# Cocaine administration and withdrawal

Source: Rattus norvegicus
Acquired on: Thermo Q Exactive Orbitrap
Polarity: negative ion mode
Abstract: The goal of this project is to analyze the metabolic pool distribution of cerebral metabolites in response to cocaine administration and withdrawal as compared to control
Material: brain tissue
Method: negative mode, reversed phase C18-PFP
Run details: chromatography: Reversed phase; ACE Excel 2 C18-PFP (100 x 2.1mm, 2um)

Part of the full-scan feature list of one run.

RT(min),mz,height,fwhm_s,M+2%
0.76,813.1,5.8e3,2,-
0.76,704.0,5.8e3,3,-
0.76,220.1,9.2e3,3,-
0.76,530.2,6.8e3,2,-
0.77,362.1,3.0e4,2,-
0.77,158.1,2.9e4,2,-
0.77,485.0,1.7e4,2,-
0.77,159.1,7.7e3,5,-
0.77,949.1,7.6e3,4,-
0.77,465.1,7.4e3,2,-
0.77,732.2,7.4e3,4,-
0.77,450.2,6.5e3,3,-
0.78,174.1,3.6e4,2,-
0.78,225.1,2.5e4,3,-
0.78,233.1,1.9e4,3,-
0.78,486.1,1.1e4,2,-
0.78,538.2,7.9e3,3,-
0.78,501.4,7.1e3,3,-
0.78,469.3,6.6e3,4,-
0.78,145.1,6.0e3,4,-
0.79,144.1,2.5e4,2,-
0.79,188.1,8.9e3,4,-
0.80,365.2,2.2e4,5,-
0.80,648.1,2.0e4,2,-
0.80,448.1,9.3e3,3,-
0.80,820.1,6.8e3,3,27
0.80,374.1,6.7e3,3,-
0.80,442.2,6.5e3,4,-
0.80,398.2,6.0e3,4,-
0.80,160.1,2.9e4,2,-
0.80,413.9,2.1e4,2,-
0.80,278.2,1.6e4,2,-
0.80,372.1,1.6e4,3,-
0.80,274.2,1.5e4,2,-
0.80,251.3,9.9e3,2,-
0.80,367.1,9.3e3,4,-
0.80,706.0,9.2e3,4,-
0.80,527.1,8.9e3,2,-
0.80,351.2,8.3e3,4,-
0.80,259.1,7.9e3,2,-
0.80,242.1,7.8e3,3,-
0.80,528.0,6.3e3,2,-
0.81,299.1,3.0e4,2,7
0.81,756.8,2.7e4,2,11
0.81,443.0,2.1e4,4,-
0.81,187.1,1.2e4,3,-
0.81,239.2,1.1e4,5,-
0.81,441.1,9.4e3,3,-
0.81,610.1,9.0e3,2,-
0.81,196.1,8.7e3,2,-
0.81,216.2,8.3e3,3,-
0.81,305.1,7.6e3,2,-
0.81,217.1,7.4e3,4,-
0.81,545.2,6.2e3,2,-
0.81,267.1,5.6e3,2,-
0.82,506.2,9.5e3,5,-
0.82,691.2,9.0e3,3,-
0.82,181.1,7.5e3,4,-
0.82,407.4,6.1e3,5,-
0.83,425.0,2.9e4,5,-
0.83,335.2,2.7e4,4,-
0.83,601.2,2.0e4,7,-
0.83,889.1,5.6e3,3,-
0.83,771.1,2.8e4,2,9
0.83,256.2,2.2e4,3,-
0.83,340.4,1.2e4,3,-
0.83,132.1,8.4e3,3,-
0.83,548.4,8.2e3,7,-
0.83,130.1,7.6e3,2,-
0.83,396.0,7.2e3,4,-
0.83,760.1,6.2e3,2,-
0.83,85.0,6.1e3,2,-
0.84,839.2,7.5e3,3,-
0.84,201.2,5.8e3,3,-
0.85,383.2,2.4e4,4,-
0.86,892.8,1.9e4,2,-
0.86,700.1,1.8e4,2,18
0.86,620.0,1.4e4,2,19
0.87,194.0,8.2e3,3,-
0.87,238.2,6.0e3,2,-
0.88,292.1,1.6e4,2,19
0.88,266.1,1.4e4,2,-
0.88,756.1,1.4e4,2,-
0.88,174.1,9.9e3,2,-
0.88,325.2,9.7e3,2,-
0.89,236.1,1.3e4,3,-
0.89,215.1,1.1e4,2,-
0.89,206.0,9.7e3,2,-
0.89,276.1,6.7e3,2,-
0.90,208.1,7.4e3,6,-
0.90,374.0,6.1e3,2,-
0.91,359.2,2.1e4,3,6
0.91,246.1,1.8e4,2,-
0.91,647.0,7.8e3,2,-
0.91,245.2,6.9e3,2,-
0.91,422.1,6.2e3,2,-
0.92,302.9,1.9e4,2,-
0.92,455.9,1.9e4,2,8
0.92,249.0,9.2e3,2,-
0.93,387.0,2.2e4,2,-
